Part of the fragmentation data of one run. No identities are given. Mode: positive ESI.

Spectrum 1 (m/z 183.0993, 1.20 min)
• 95.047=5
• 97.968=4
• 112.948=4
• 113.968=4
• 125.064=6
• 141.059=8
• 141.961=5
• 158.975=4
• 159.959=15
• 160.954=6
• 161.045=2
• 165.095=13
• 165.113=6
• 166.092=4
• 167.090=4
• 171.985=5
• 177.973=5
• 183.098=100

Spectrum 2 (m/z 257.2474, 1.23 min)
• 85.104=20
• 95.049=20
• 97.104=28
• 101.100=13
• 103.071=18
• 105.034=50
• 130.093=21
• 163.045=19
• 163.075=98
• 167.107=14
• 173.140=17
• 179.006=18
• 205.046=16
• 209.048=20
• 229.068=18
• 229.116=22
• 231.044=21
• 233.034=13
• 238.031=21
• 238.227=24
• 239.221=17
• 241.113=20
• 241.140=23
• 247.083=15
• 257.251=100

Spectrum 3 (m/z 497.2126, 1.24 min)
• 105.032=6
• 215.014=4
• 215.062=8
• 217.083=6
• 231.982=2
• 262.107=3
• 280.907=4
• 285.145=3
• 289.136=5
• 303.103=5
• 336.989=2
• 337.106=100
• 338.112=31
• 339.114=3
• 342.959=4
• 351.012=4
• 355.048=4
• 365.086=14
• 365.144=10
• 366.991=3
• 378.200=5
• 457.222=3

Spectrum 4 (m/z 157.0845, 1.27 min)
• 97.105=15
• 138.012=11
• 139.080=15
• 151.959=13
• 157.082=100

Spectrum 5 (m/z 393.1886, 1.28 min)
• 149.019=21
• 166.064=7
• 167.007=26
• 167.040=7
• 183.062=5
• 183.101=8
• 184.104=2
• 223.071=7
• 223.131=6
• 226.009=4
• 232.791=10
• 233.077=100
• 234.093=7
• 235.031=6
• 255.058=7
• 261.116=5
• 283.021=9
• 299.092=6
• 311.164=9
• 328.162=5
• 332.284=6
• 347.033=7
• 353.178=6
• 365.196=8
• 370.192=8
• 373.179=3

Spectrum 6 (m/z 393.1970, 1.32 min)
• 111.074=11
• 163.074=7
• 167.035=8
• 183.099=19
• 185.105=8
• 188.971=10
• 195.090=6
• 195.120=6
• 211.046=8
• 219.043=6
• 233.017=6
• 233.082=100
• 234.047=3
• 234.081=15
• 235.062=9
• 236.066=9
• 239.003=5
• 261.111=6
• 293.106=5
• 303.075=5
• 309.159=8
• 327.093=7
• 335.141=5
• 337.129=6
• 339.232=4
• 348.202=8
• 354.953=8
• 363.230=4

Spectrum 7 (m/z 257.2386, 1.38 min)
• 89.060=41
• 103.075=46
• 105.039=96
• 111.077=26
• 117.084=78
• 125.091=61
• 163.081=72
• 170.195=35
• 201.186=43
• 211.166=41
• 215.002=69
• 236.214=19
• 238.215=100
• 239.115=50
• 239.147=100
• 241.060=97
• 247.066=37
• 247.087=55
• 249.023=56

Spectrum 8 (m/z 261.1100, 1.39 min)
• 109.103=10
• 126.101=7
• 183.117=7
• 197.051=6
• 215.012=5
• 231.070=5
• 233.027=2
• 233.065=5
• 242.151=4
• 242.975=13
• 243.026=7
• 243.108=4
• 245.061=8
• 247.083=6
• 259.187=2
• 261.106=100

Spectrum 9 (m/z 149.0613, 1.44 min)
• 105.031=32
• 106.035=9
• 149.061=100

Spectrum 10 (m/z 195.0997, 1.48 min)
• 173.955=14
• 195.101=100

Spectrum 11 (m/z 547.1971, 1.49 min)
• 113.963=4
• 183.113=3
• 233.081=19
• 234.079=6
• 235.087=3
• 263.188=4
• 290.065=2
• 315.018=4
• 336.984=6
• 337.029=5
• 337.108=100
• 338.103=22
• 339.100=3
• 340.063=3
• 341.807=2
• 407.059=5
• 513.028=2

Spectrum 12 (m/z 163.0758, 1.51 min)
• 105.035=20
• 163.076=100

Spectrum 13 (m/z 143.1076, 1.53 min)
• 97.062=24
• 97.103=39
• 107.093=40
• 125.092=33
• 126.106=18
• 143.111=100

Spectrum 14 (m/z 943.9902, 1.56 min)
• 191.063=3
• 279.150=14
• 349.948=9
• 366.156=16
• 368.999=17
• 520.271=6
• 522.860=8
• 554.974=19
• 582.034=13
• 633.147=8
• 712.908=12
• 737.341=7
• 794.926=6
• 844.960=9
• 902.947=17
• 927.274=6
• 943.998=100

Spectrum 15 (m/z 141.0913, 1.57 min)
• 97.067=43
• 98.073=20
• 113.094=34
• 115.994=19
• 131.978=15
• 137.953=14
• 141.088=100

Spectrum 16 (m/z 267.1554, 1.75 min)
• 107.025=53
• 122.058=26
• 141.081=13
• 160.990=42
• 163.147=62
• 167.076=52
• 201.053=53
• 215.022=38
• 241.040=35
• 242.011=59
• 245.051=100
• 246.007=51
• 249.151=78
• 250.004=36
• 250.131=39
• 251.194=44
• 265.062=45
• 265.136=33
• 265.252=54

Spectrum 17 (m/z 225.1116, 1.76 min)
• 79.013=9
• 97.991=15
• 98.074=10
• 105.029=14
• 120.002=15
• 125.098=19
• 141.962=14
• 149.027=9
• 159.962=9
• 185.111=5
• 189.126=21
• 209.125=13
• 218.989=18
• 225.110=100

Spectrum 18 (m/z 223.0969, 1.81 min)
• 165.103=17
• 185.050=100
• 195.017=77

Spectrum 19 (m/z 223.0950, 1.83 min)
• 123.070=7
• 207.110=5
• 223.091=100

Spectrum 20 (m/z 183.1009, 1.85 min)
• 97.970=5
• 99.024=8
• 102.972=4
• 107.085=6
• 113.962=6
• 121.107=6
• 125.063=9
• 137.097=6
• 159.950=10
• 159.972=13
• 165.062=5
• 165.090=11
• 166.056=5
• 167.056=5
• 171.969=5
• 172.937=5
• 177.009=7
• 181.073=8
• 183.099=100

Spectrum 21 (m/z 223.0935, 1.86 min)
• 76.001=5
• 82.027=3
• 109.092=2
• 134.092=2
• 196.040=5
• 207.094=6
• 223.093=100

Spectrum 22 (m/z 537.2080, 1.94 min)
• 115.080=2
• 223.089=2
• 225.057=2
• 225.112=14
• 280.231=3
• 281.121=3
• 305.022=3
• 313.024=3
• 325.155=3
• 337.102=100
• 338.033=5
• 338.102=18
• 339.108=5
• 340.114=2
• 365.131=3
• 380.101=2
• 451.206=2

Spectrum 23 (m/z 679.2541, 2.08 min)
• 145.050=2
• 205.049=2
• 207.029=3
• 244.106=3
• 337.105=45
• 338.101=16
• 339.113=3
• 365.077=9
• 365.134=100
• 366.047=3
• 366.141=23
• 367.122=5
• 367.149=5
• 409.091=2
• 467.202=2
• 630.987=2

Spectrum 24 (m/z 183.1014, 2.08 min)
• 95.069=9
• 97.960=9
• 97.979=14
• 121.052=4
• 123.084=18
• 125.060=18
• 127.069=11
• 139.073=16
• 147.078=5
• 148.084=10
• 153.047=8
• 154.068=10
• 159.090=8
• 165.081=16
• 170.047=7
• 177.957=8
• 177.984=10
• 183.099=100

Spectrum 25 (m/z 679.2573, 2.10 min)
• 337.105=49
• 338.051=2
• 338.107=21
• 339.133=3
• 365.018=3
• 365.135=100
• 366.034=2
• 366.144=21
• 535.138=2
• 677.235=3

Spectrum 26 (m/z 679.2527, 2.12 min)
• 201.124=3
• 319.189=2
• 337.004=2
• 337.103=49
• 338.080=3
• 338.112=8
• 350.094=2
• 365.138=100
• 366.064=3
• 366.140=27
• 367.144=3
• 367.186=2
• 677.190=2

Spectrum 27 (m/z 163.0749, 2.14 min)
• 105.034=63
• 163.073=100

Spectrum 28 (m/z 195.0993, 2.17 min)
• 107.066=9
• 125.053=12
• 151.032=11
• 170.968=11
• 175.845=4
• 187.937=8
• 195.097=100

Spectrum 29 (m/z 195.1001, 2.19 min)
• 107.067=12
• 125.040=10
• 125.059=7
• 151.008=9
• 151.029=11
• 195.098=100

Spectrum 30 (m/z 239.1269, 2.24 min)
• 84.087=12
• 105.036=17
• 106.039=16
• 111.076=18
• 117.050=16
• 117.097=15
• 143.101=12
• 163.072=100
• 164.042=6
• 164.084=10
• 177.093=19
• 181.083=17
• 185.179=18
• 193.162=13
• 203.132=29
• 209.144=17
• 215.064=20
• 221.120=29
• 223.165=17
• 234.066=14

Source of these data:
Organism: Homo sapiens
Acquired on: maXis
Sample: treatment: decomposition of donor body outdoors; material: skin swab; clinical group: deceased; extract: 80% methanol; method: reverse phase C18, positive ESI, maXis II
Project: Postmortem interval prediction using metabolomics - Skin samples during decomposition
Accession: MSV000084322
